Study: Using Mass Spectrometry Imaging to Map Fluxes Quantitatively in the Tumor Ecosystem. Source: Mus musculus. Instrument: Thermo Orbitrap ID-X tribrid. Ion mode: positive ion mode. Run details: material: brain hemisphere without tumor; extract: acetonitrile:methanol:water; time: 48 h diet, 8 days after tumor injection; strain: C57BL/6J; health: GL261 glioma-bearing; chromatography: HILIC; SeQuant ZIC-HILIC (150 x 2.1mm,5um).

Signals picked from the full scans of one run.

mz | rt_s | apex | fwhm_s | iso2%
119.085 | 49 | 1.1e5 | 8 | -
718.574 | 49 | 9.7e4 | 15 | -
729.591 | 51 | 4.7e5 | 15 | -
267.172 | 51 | 4.7e5 | 12 | -
570.283 | 51 | 2.0e5 | 12 | -
830.569 | 51 | 1.4e5 | 13 | -
839.635 | 51 | 1.4e5 | 12 | -
523.001 | 51 | 1.2e5 | 7 | -
472.436 | 51 | 1.1e5 | 15 | -
318.191 | 51 | 1.1e5 | 10 | -
289.274 | 51 | 1.1e5 | 10 | -
275.258 | 51 | 9.4e4 | 10 | -
828.516 | 51 | 8.8e4 | 13 | -
84.510 | 51 | 8.7e4 | 15 | -
81.395 | 51 | 8.0e4 | 13 | -
508.660 | 51 | 7.5e4 | 12 | -
432.238 | 52 | 1.7e6 | 15 | 5
478.244 | 52 | 5.6e5 | 13 | -
731.606 | 52 | 5.5e5 | 22 | 12
423.275 | 52 | 4.5e5 | 12 | -
98.984 | 52 | 2.1e5 | 10 | -
445.288 | 52 | 2.0e5 | 15 | -
467.301 | 52 | 1.7e5 | 12 | -
418.222 | 52 | 1.3e5 | 13 | -
489.314 | 52 | 1.3e5 | 8 | -
281.138 | 52 | 1.0e5 | 15 | -
295.117 | 52 | 9.2e4 | 8 | -
291.216 | 52 | 8.9e4 | 10 | -
511.327 | 52 | 7.6e4 | 10 | -
730.538 | 52 | 7.6e4 | 15 | -
478.975 | 52 | 7.4e4 | 8 | -
211.109 | 52 | 7.0e4 | 8 | -
415.212 | 54 | 3.3e6 | 15 | 4
696.438 | 54 | 7.0e5 | 13 | 8
113.060 | 54 | 5.1e5 | 10 | -
379.249 | 54 | 4.9e5 | 12 | -
401.262 | 54 | 4.5e5 | 12 | -
247.154 | 54 | 3.8e5 | 10 | -
740.464 | 54 | 3.5e5 | 13 | -
370.736 | 54 | 2.6e5 | 10 | -
